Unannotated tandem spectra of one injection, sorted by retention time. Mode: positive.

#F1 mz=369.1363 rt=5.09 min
Mass       int
---------------------
177.0537   999
145.0273   348
369.1312   308
285.1136   260
253.0883   219
151.0750   165
117.0340   155
245.0827   153
219.0655   122
161.0612   114
175.0742   79
147.1202   71
286.1101   71
353.2516   66
254.0961   63
225.0925   63
193.0640   61
146.0316   57
335.2347   54
217.0860   53
178.0584   48
210.1365   38
185.1323   37
212.0502   36
299.1295   36
307.2404   34
121.1052   33
179.0646   31
139.0520   30
225.1582   30
171.0412   29
197.0926   29
325.2566   29
93.0677    28
161.1327   27
181.1223   27

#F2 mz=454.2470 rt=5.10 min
Mass       int
---------------------
171.1367   999
454.2477   385
241.1734   96
89.0596    68
172.1488   55
236.1253   51
199.0420   50
280.1550   48
399.0761   48
128.1098   47
311.1737   47
87.0447    45
113.0993   45
207.1752   45
285.0706   45
351.1568   45
248.1627   44
294.1729   44
324.1883   44
393.1326   44
85.0678    42
131.0688   42
173.1437   41
393.1992   41
451.2390   41
407.3329   40
121.0977   38
251.1620   38
273.1445   38
192.1454   37
205.0997   37
123.1200   35
205.0322   35
175.1505   34
177.1126   34
191.0941   34

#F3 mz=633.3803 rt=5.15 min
Mass       int
---------------------
633.3807   999
257.1927   184
630.3949   136
171.1373   130
222.1135   126
325.1595   107
630.3496   107
89.0562    101
209.1227   95
335.1656   89
133.0851   87
353.1991   78
177.1126   76
255.1749   72
178.9656   70
630.9020   68
277.1299   66
511.2967   66
517.2466   66
213.1736   64
199.1652   62
553.3006   62
161.0983   60
409.0956   60
118.0949   58
544.5475   58
137.0584   56
255.0680   56
452.5447   56
630.8533   56
199.1089   54
577.2695   54
292.2418   52
619.2851   52
193.1219   50
562.3715   50

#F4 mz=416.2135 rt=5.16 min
Mass       int
---------------------
119.0848   999
135.0779   128
120.0900   87
221.1551   43
133.0616   41
147.0648   39
177.1105   22
327.1379   20
227.0942   19
391.1440   19
136.0865   19
416.2146   17
351.0904   16
298.1092   16
129.0605   15
157.0982   15
374.6669   14
107.0844   14
116.9680   13
400.1440   13
117.0729   13
121.0837   12
227.9741   12
383.7420   12
104.0598   11
212.0497   11
81.0718    10
136.1055   10
93.0686    10
212.2007   10

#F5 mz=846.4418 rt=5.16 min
Mass       int
---------------------
415.2126   999
437.1929   655
119.0847   426
416.2167   197
135.0796   179
281.1372   147
432.2434   147
844.5454   76
417.2210   68
365.2206   62
539.3357   62
159.1142   61
205.0943   61
430.2292   61
163.0296   58
271.2312   58
120.0895   49
827.4136   49
147.0639   47
220.9265   47
844.5928   47
763.5222   45
211.1038   44
521.3946   44
523.3630   44
829.0779   44
294.0697   42
339.0563   42
784.3497   42
843.8123   42
129.0518   41
251.1498   41
295.1217   41
225.1502   38
255.1470   38
432.1930   36

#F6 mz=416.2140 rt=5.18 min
Mass       int
---------------------
119.0845   999
120.0893   122
135.0795   112
107.0859   37
221.1545   29
111.0436   26
380.8824   23
136.0850   20
282.1361   19
413.2095   19
133.0673   18
147.0638   18
161.1348   16
261.0632   14
334.1064   14
355.2103   14
224.0185   13
354.1603   13
193.1607   12
389.1901   12
87.0425    12
209.0261   12
277.0023   12
281.9965   12
337.1041   12
174.0498   11
207.0180   11
246.0758   11
368.2178   11
199.1380   11
355.1306   11
391.1469   11
133.0846   10
263.1235   10
295.1149   10
295.2108   10

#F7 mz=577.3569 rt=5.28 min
Mass       int
---------------------
577.3572   999
575.3780   144
574.3787   55
215.1255   50
279.1414   46
185.1549   41
514.1985   41
248.9796   40
239.1911   32
299.0959   32
321.2335   31
528.2377   31
235.0061   27
437.2578   27
569.0331   26
206.0804   25
227.2004   25
231.1689   25
494.3727   25
191.1450   24
243.2025   24
246.0368   24
253.1079   24
257.1879   24
291.1252   24
303.1412   24
161.1287   23
165.9982   23
204.0717   23
551.1061   23
163.1152   22
291.0588   22
327.1977   22
469.2848   22
185.0795   21
242.1318   21

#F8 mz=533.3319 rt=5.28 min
Mass       int
---------------------
533.3275   999
530.3296   124
531.3557   119
512.7790   80
158.0542   54
227.2031   53
433.2029   51
123.1122   50
125.0822   50
259.1056   48
429.8292   48
467.0140   48
471.0427   45
224.0795   44
427.1236   44
530.7891   44
277.1446   43
444.8610   43
131.0868   41
135.0802   40
484.1758   40
84.0790    37
178.9988   37
215.1268   36
477.2900   36
133.0869   34
323.2583   34
531.8201   34
177.1081   33
192.9988   33
417.2087   33
514.2859   33
241.9845   31
410.2549   31
445.1405   31
168.1282   30

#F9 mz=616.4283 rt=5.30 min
Mass       int
---------------------
185.1558   999
331.9505   581
616.4257   579
245.9378   502
243.9409   471
247.9325   463
393.9683   432
246.9131   403
475.9916   384
267.9443   365
248.9179   320
269.9375   315
287.9437   307
329.9562   303
290.9220   295
309.9501   295
540.0057   290
183.9525   259
250.9094   259
478.0030   245
210.9164   214
254.9236   211
413.9710   211
227.9230   209
89.0585    197
285.9542   197
477.9859   195
288.9281   183
349.9598   180
253.2195   178
391.9773   175
274.9328   173
265.9446   166
228.9290   156
212.9177   154
455.9851   154

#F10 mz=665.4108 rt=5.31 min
Mass       int
---------------------
665.4105   999
357.1458   205
663.4261   147
662.4012   113
663.3831   95
357.0915   82
127.0561   76
502.3515   72
661.4153   69
506.1848   63
642.1826   63
279.8093   56
335.1546   55
616.7429   55
199.1460   53
249.1793   53
255.2056   50
186.1583   47
189.0620   47
269.2091   45
481.2665   45
178.1113   44
209.1936   44
89.0571    42
216.1779   42
219.1138   42
353.2965   42
435.2874   42
467.0630   42
488.7348   42
508.3441   42
645.3162   42
663.0567   42
95.0826    40
335.2149   40
384.2206   40

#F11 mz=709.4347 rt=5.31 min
Mass       int
---------------------
709.4329   999
707.4562   261
706.4377   201
185.1509   83
339.2580   83
267.0960   65
371.1690   65
133.1060   63
133.0835   62
323.2597   62
137.0951   55
504.3170   54
387.1517   48
253.1818   46
412.3079   46
186.1567   45
193.0513   45
233.1449   45
442.2853   45
348.2111   44
291.0789   42
680.3259   42
707.3209   42
243.1503   39
427.1335   39
549.3531   39
666.9978   39
691.4586   39
700.1913   38
701.4171   38
157.0575   37
171.1327   37
270.2165   37
372.1585   37
89.0588    35
366.1744   35

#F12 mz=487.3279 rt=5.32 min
Mass       int
---------------------
487.3268   999
485.3130   217
121.1022   180
444.1504   176
175.1470   169
421.1318   149
147.1157   138
353.2184   136
171.1158   134
187.1092   134
426.1377   130
365.2077   108
215.1780   101
76.8845    97
171.1374   94
442.1503   94
109.0990   92
485.2536   88
178.9843   86
466.2209   86
145.0936   83
423.3272   83
191.1403   79
385.1067   79
335.0188   75
387.1566   75
183.1186   72
222.1080   72
231.1723   72
449.2858   70
179.9760   66
214.1101   66
367.0891   64
401.1020   64
87.0425    61
107.0860   61

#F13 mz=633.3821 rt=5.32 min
Mass       int
---------------------
633.3815   999
557.3002   199
357.1555   165
631.3619   165
630.9852   138
95.0474    132
483.2512   123
321.2372   120
317.2036   117
378.2576   117
510.2607   117
243.1538   114
630.3848   114
615.4427   105
214.0519   96
572.2686   96
189.1316   93
269.2110   90
295.2359   90
317.0605   90
438.2524   90
333.2493   87
622.9752   87
147.1145   84
393.7844   84
415.2242   84
145.1039   81
190.1412   81
560.2758   81
587.3285   81
201.1251   78
227.1255   78
243.1855   78
284.0609   78
476.3160   78
577.3546   78

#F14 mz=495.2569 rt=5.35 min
Mass       int
---------------------
495.2591   999
437.2167   225
175.1463   204
435.2438   194
493.2386   141
375.2153   108
147.1178   104
317.1733   98
315.1976   89
446.1669   81
333.2077   75
393.2051   75
376.2236   74
203.1248   68
436.2413   68
291.1953   65
235.1750   60
448.1512   60
377.2035   59
435.3424   59
100.0771   57
370.7726   56
423.1523   56
440.3207   56
471.7111   56
81.0710    53
233.1802   53
323.0442   53
487.2821   53
95.0841    51
119.0451   51
171.1402   50
311.0898   50
345.7020   50
191.1488   48
289.1416   48

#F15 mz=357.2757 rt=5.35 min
Mass       int
---------------------
357.2800   999
333.1899   210
161.1338   179
309.2498   179
107.0846   174
232.1831   174
263.1988   169
332.1897   169
243.2096   164
95.0801    159
293.1329   159
135.1217   154
221.1492   138
155.1064   133
340.2701   133
296.2938   128
204.1447   118
203.1751   113
318.1767   113
181.0984   108
230.1683   108
315.1801   103
215.1847   97
301.2224   92
149.1318   87
209.1546   87
177.1612   82

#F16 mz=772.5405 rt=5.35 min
Mass       int
---------------------
772.5493   999
323.2642   831
177.1086   554
131.0671   445
89.0588    437
729.3195   411
133.0831   386
177.0807   369
299.2193   361
613.3444   361
324.2600   327
675.4730   311
738.5210   311
427.2815   302
697.3826   302
720.5129   302
221.0945   294
665.1921   285
691.4174   285
251.0413   277
614.7885   277
647.8393   269
117.0721   260
341.2191   252
587.3328   252
248.0286   243
457.3289   243
269.1126   235
269.2112   235
322.2500   235
335.0184   235
385.1119   227
321.2334   218
355.2273   218
188.1027   210
273.0811   210

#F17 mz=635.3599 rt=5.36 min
Mass       int
---------------------
635.3608   999
633.3786   373
269.2104   147
257.1892   135
559.2632   119
579.2598   103
126.0661   93
519.2527   89
227.1968   87
199.1494   85
324.6842   79
327.2002   79
497.2628   79
199.1136   72
203.1736   72
313.0783   72
207.0787   70
459.2339   70
615.3687   70
632.4072   70
405.1523   67
145.0701   66
304.9668   66
305.2092   66
550.1763   66
631.3652   66
215.1464   64
499.2845   64
175.0995   62
177.1141   62
260.1752   60
632.8448   60
313.1814   58
208.8591   56
211.1338   56
259.1715   56

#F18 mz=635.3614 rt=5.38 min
Mass       int
---------------------
635.3660   999
199.1497   66
632.4101   62
633.3887   53
589.3631   52
95.0852    43
269.2199   43
172.1379   40
152.0569   39
459.2316   38
631.4025   38
133.1020   37
133.0850   35
177.1129   35
633.3355   31
171.1395   29
208.1268   29
584.3269   29
313.1899   28
600.3041   27
437.2530   26
579.2640   26
223.1500   26
247.1706   26
279.2595   26
337.0981   26
501.2205   26
192.1531   25
430.2569   25
559.2659   25
115.0582   24
556.2833   24
612.0397   24
131.0629   23
545.2698   23
317.2084   22

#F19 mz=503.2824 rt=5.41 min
Mass       int
---------------------
503.2812   999
458.1593   44
501.3027   33
177.1240   24
191.1044   23
171.1371   23
457.2833   23
440.1545   22
435.1533   22
359.1697   21
496.3034   21
472.3582   19
269.2126   19
381.2509   18
247.1711   18
441.1616   16
133.0548   15
439.3154   15
89.0568    15
145.1044   14
307.1871   14
103.0760   14
173.1465   14
178.1553   14
233.1495   14
189.1589   13
462.1507   13
213.1533   13
238.9984   13
263.2000   13
147.1180   12
172.1404   12
235.1691   12
267.1833   12
311.2101   12
346.9359   12

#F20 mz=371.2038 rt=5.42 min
Mass       int
---------------------
371.2037   999
285.1096   16
369.1334   15
145.0279   14
220.0668   14
369.2238   12
133.1606   11
358.0112   11
128.0738   11
79.0189    11
355.2625   11
147.1162   10
133.1030   9
309.7859   9
109.1009   9
284.1342   8
345.2127   8
125.9635   8
243.1777   8
301.2477   7
327.8491   7
328.2013   7
357.4355   7
211.1402   7
268.1393   7
346.2346   7
177.0503   7
171.0459   7
281.1736   6
268.2647   6
247.9344   6
254.2464   6
295.2325   6
337.2473   6
286.1401   5
323.7792   5

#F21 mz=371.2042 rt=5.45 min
Mass       int
---------------------
371.2054   999
177.0474   39
99.1182    32
222.0640   31
318.2845   26
369.1310   25
143.0175   24
147.0558   23
346.1415   23
178.0604   21
352.3170   21
145.1015   20
174.0243   20
241.2750   20
268.2631   20
133.0961   19
292.1446   19
235.1683   18
281.1553   18
355.2087   17
328.2064   17
117.0300   16
236.2380   16
249.1849   16
267.0807   14
324.3250   13

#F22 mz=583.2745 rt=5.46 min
Mass       int
---------------------
583.2757   999
581.2939   691
171.1376   244
523.2575   213
521.2786   189
461.2514   185
524.2629   132
403.2029   131
522.2829   120
201.1599   96
261.1844   92
172.1402   85
401.2245   79
463.2338   77
464.2310   76
341.2094   69
133.1042   63
343.1851   59
423.7688   58
581.2462   55
455.9859   54
117.0707   52
538.0555   51
211.1536   50
502.5431   50
528.3138   45
439.3259   43
547.3588   43
173.1373   42
223.1456   42
162.0564   41
171.1114   41
175.0934   41
235.0585   41
389.1160   41
404.1770   41

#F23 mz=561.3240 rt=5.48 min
Mass       int
---------------------
561.3292   999
501.2758   131
261.1843   129
135.1168   125
179.1370   114
228.2054   112
171.1421   106
147.1159   101
295.6892   95
503.2858   95
501.7112   93
227.2026   87
145.1018   82
532.2620   82
558.3254   74
120.0862   72
141.1021   72
237.1435   72
405.1847   70
554.3504   70
196.1332   65
245.1784   65
259.1985   65
279.0821   63
321.2019   63
498.9207   63
177.1145   61
121.0641   59
255.0245   59
513.2523   59
534.1976   59
558.3925   59
251.1625   57
132.0786   55
287.9584   55
289.1800   55

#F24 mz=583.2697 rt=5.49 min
Mass       int
---------------------
581.2952   999
583.2747   793
523.2568   176
159.1183   138
521.2697   98
171.1390   83
581.3566   75
522.2834   72
201.1654   63
95.0858    61
89.0631    58
202.1678   58
529.5270   55
119.0871   54
401.2326   52
403.2051   52
243.0373   51
261.1838   51
481.0244   48
547.3748   48
461.2449   47
87.0444    46
546.3551   46
193.0679   45
353.0488   44
505.2704   44
147.1163   41
160.1269   41
323.2651   40
463.2176   40
524.2450   39
463.2540   38
464.2308   38
245.2371   37
345.1680   37
448.1104   37

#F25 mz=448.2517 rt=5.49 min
Mass       int
---------------------
448.2548   999
419.1800   327
420.1883   248
438.1908   215
145.0982   191
442.1965   182
401.1623   179
437.1870   173
132.0106   170
213.1624   164
421.1253   164
444.1503   164
383.1068   148
159.0924   136
95.0875    127
174.0142   127
403.1216   121
391.2090   112
211.0104   109
130.0799   106
402.2480   106
89.0592    97
225.1653   97
266.9651   97
118.0100   94
405.1685   94
201.1247   91
274.0702   88
446.2400   88
93.0651    85
116.0682   85
143.0603   85
155.1033   85
166.0908   85
207.1788   85
269.1778   85

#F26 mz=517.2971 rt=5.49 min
Mass       int
---------------------
517.2982   999
515.2643   107
515.2980   103
410.2120   101
166.0978   88
123.1263   83
135.1150   77
95.0539    75
501.3118   75
506.2964   75
508.3121   75
140.0739   72
514.3813   72
215.0371   70
399.2130   70
397.2492   66
497.3285   66
149.0953   64
199.1556   64
317.2059   64
389.7550   64
455.1522   64
143.0874   61
222.9839   61
123.0065   59
242.0016   59
324.2768   59
326.1711   59
334.1856   59
352.9516   59
373.1364   59
190.1279   57
315.1664   57
322.1833   57
118.0843   55
470.1471   53

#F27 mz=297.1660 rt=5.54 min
Mass       int
---------------------
297.1688   999
135.1244   114
135.0828   96
97.0306    84
151.1109   84
123.1126   78
125.1282   69
251.2287   66
261.2208   63
82.0726    57
105.0332   54

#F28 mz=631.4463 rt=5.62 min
Mass       int
---------------------
199.1687   999
631.4462   148
200.1724   142
613.4171   105
133.0845   59
89.0590    44
614.4199   35
177.1105   21
463.2541   13

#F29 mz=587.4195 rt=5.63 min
Mass       int
---------------------
199.1690   999
569.3905   155
200.1728   137
587.4208   110
133.0851   48
570.3942   43
89.0587    29
177.1115   18
331.2504   16
571.3947   13
419.2257   10

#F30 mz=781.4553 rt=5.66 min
Mass       int
---------------------
781.4573   999
779.5073   94
199.1685   74
777.5078   49
723.4512   42
200.1722   40
778.5044   34
724.4551   28
133.0856   27
319.1369   24
778.3990   24
385.1777   22
429.2382   19
777.4475   18
441.2870   17
371.1624   17
275.0986   14
481.1150   14
321.2440   13
452.2122   13
753.8179   13
779.6327   13
589.3546   13
779.4290   13
201.1792   12
764.3903   12
460.2853   12
195.0863   12
583.3144   11
87.0446    11
585.4262   11
727.4529   11
752.8235   11
388.1857   10
482.7515   10
645.4096   10

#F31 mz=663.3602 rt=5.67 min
Mass       int
---------------------
663.3529   999
661.4180   187
585.3314   156
321.2432   140
661.3548   133
199.1696   112
171.1159   107
287.1984   107
525.3108   95
131.0842   93
227.2086   92
215.1386   90
587.3011   90
407.1863   88
349.1844   80
660.4476   80
167.1158   76
481.2754   74
586.3329   74
144.0758   71
227.1826   71
318.0275   67
241.1824   64
285.2195   64
533.4196   64
371.1645   62
377.1402   62
527.2704   62
345.2065   60
543.3051   60
98.9082    59
147.1160   59
481.3083   59
175.1072   57
180.1458   57
244.9238   57

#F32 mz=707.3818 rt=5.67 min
Mass       int
---------------------
707.3842   999
705.4299   136
371.1635   87
605.3553   80
222.1432   73
133.0849   69
385.1863   69
704.4442   67
275.1193   64
269.2056   61
372.1767   58
237.1706   54
635.3557   52
705.3372   52
703.6398   50
605.4387   49
230.1089   48
486.0570   46
553.2405   46
248.0957   45
353.2434   45
373.1302   45
427.2558   45
603.3810   45
504.1572   44
99.0342    42
214.1413   42
411.2739   42
649.3720   42
200.1629   41
177.1130   39
347.1891   39
365.1906   39
515.2979   39
548.8422   39
703.0652   39

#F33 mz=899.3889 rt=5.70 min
Mass       int
---------------------
899.3962   999
897.4050   303
839.3818   199
227.2032   149
440.2300   131
419.2242   129
277.1986   126
719.3220   106
156.1108   103
895.4092   103
343.2104   101
519.3221   93
896.4896   93
145.1036   91
172.1264   91
193.1016   91
535.3002   88
397.2325   86
199.1725   81
323.2678   81
455.2171   81
347.2514   78
367.1316   78
652.3690   76
796.3630   76
338.9908   73
340.2535   73
810.4973   73
168.1058   71
495.2696   71
570.2886   71
655.8642   71
790.3566   68
195.1152   66
247.0324   66
405.2573   66

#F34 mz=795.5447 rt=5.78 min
Mass       int
---------------------
795.5461   999
793.5126   79
454.2943   62
99.0799    55
131.0669   46
708.4529   45
513.4803   42
792.4143   40
353.1958   38
707.4495   34
694.4755   33
281.2447   33
595.3500   33
624.8239   32
791.5919   32
738.3721   31
557.0109   30
518.1386   29
793.4546   29
184.0739   28
500.1681   28
792.1003   28
187.1505   27
487.3237   27
513.1000   27
405.2443   26
313.2706   26
339.2547   26
179.0445   24
309.1732   24
563.2931   24
678.3669   24
758.8794   24
117.0922   23
127.1095   23
133.0858   23

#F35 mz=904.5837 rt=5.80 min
Mass       int
---------------------
171.1365   999
904.5884   703
215.1258   462
454.2886   141
227.1784   112
303.1801   106
313.2787   100
411.4213   98
391.2467   94
473.3137   92
133.0865   90
197.1178   90
389.3202   69
437.2375   69
829.3785   69
900.3885   69
98.9846    67
218.8804   67
309.1940   67
377.0284   67
147.1089   63
313.1978   63
804.0576   63
783.4386   61
811.4940   61
211.0578   59
190.1306   57
216.1304   57
297.0728   57
341.2289   57
381.1922   57
511.7500   57
869.5006   57
177.1275   55
85.1001    53
172.1382   53

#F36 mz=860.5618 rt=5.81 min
Mass       int
---------------------
171.1391   999
860.5563   883
215.1266   659
172.1428   223
303.1843   117
125.0968   107
259.1494   105
858.5773   104
858.5183   88
429.2914   85
155.0820   78
241.1429   78
821.1206   72
827.2425   66
133.0858   64
273.1301   64
598.7193   64
806.9625   64
269.8934   62
199.1331   60
294.2728   60
173.0844   59
216.1265   59
739.6799   57
166.0902   55
417.2416   55
161.1196   53
186.9574   53
667.3813   53
195.1194   52
373.2066   52
595.3017   52
227.2014   50
856.5352   50
228.1974   47
389.1720   47

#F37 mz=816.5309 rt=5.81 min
Mass       int
---------------------
171.1380   999
816.5334   589
215.1287   501
476.2773   122
199.1320   115
172.1398   111
259.1506   110
813.3994   87
814.5021   75
87.0420    62
467.2150   61
197.1178   55
211.1505   55
264.1701   54
153.0940   53
605.4197   53
283.1989   49
216.1226   48
182.0608   47
371.1565   47
385.1754   44
737.4883   44
223.1546   43
145.1035   42
395.2770   42
255.0279   40
111.1132   39
611.4344   39
129.0725   38
433.2286   38
501.2776   38
528.3653   38
639.9736   38
646.3636   38
772.4586   38
575.1804   37

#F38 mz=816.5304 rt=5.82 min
Mass       int
---------------------
171.1383   999
816.5338   974
215.1273   697
216.1315   117
172.1454   97
391.2382   74
227.1985   59
297.2419   59
303.1780   58
256.1776   54
329.1959   52
217.1457   51
159.9297   49
757.3882   49
133.0923   47
259.1548   46
759.3688   45
285.1747   44
441.7603   43
655.3875   43
203.1820   39
281.2531   39
303.2162   39
626.8867   39
812.5125   38
260.1672   37
443.1951   37
476.2706   37
755.4028   37
814.1538   37
303.2767   36
561.3707   36
813.5322   36
676.8192   35
146.0895   34
153.0896   34

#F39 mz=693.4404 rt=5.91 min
Mass       int
---------------------
693.4402   999
690.4415   141
691.4661   129
689.4402   56
213.1846   47
214.1918   42
613.3674   35
173.1350   26
575.3188   26
375.2496   24
576.3325   24
195.1813   23
221.1451   21
255.2167   21
515.2958   21
159.1160   21
636.3490   21
615.3408   20
634.3361   19
337.1876   18
649.2737   18
352.1826   18
451.2254   18
478.2980   17
610.4350   17
161.1295   17
113.0941   16
121.1029   16
123.0192   16
175.0933   16
188.1055   16
216.1840   16
405.2136   16
141.0749   15
185.0346   15
690.9079   15

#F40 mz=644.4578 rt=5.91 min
Mass       int
---------------------
213.1851   999
644.4551   403
641.3112   170
214.1878   131
627.4341   108
133.0871   91
642.3116   82
423.1989   72
215.1915   71
298.2449   71
89.0581    70
297.2361   58
185.1365   56
581.2857   56
641.4291   56
216.1294   47
385.1722   42
642.4854   40
95.0842    35
281.2410   35
177.1070   34
90.0615    34
628.4238   34
233.0841   33
348.2355   33
607.4420   32
131.0498   31
566.7960   31
642.8724   31
102.0691   30
147.0595   30
521.2368   30
257.2070   29
406.2483   29
217.2020   28
345.1712   28

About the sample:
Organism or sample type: Homo sapiens
Instrument: maXis impact HD
Preparation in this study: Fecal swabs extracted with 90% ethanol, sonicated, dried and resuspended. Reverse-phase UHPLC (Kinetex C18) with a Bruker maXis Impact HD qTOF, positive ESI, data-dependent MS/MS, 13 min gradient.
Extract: 90% ethanol-water
Method: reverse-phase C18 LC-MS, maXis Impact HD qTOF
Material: stool (fecal swab)
Dataset: American Gut Phase 1 - Metabolomics
Tags: human, stool, fecal, metabolome
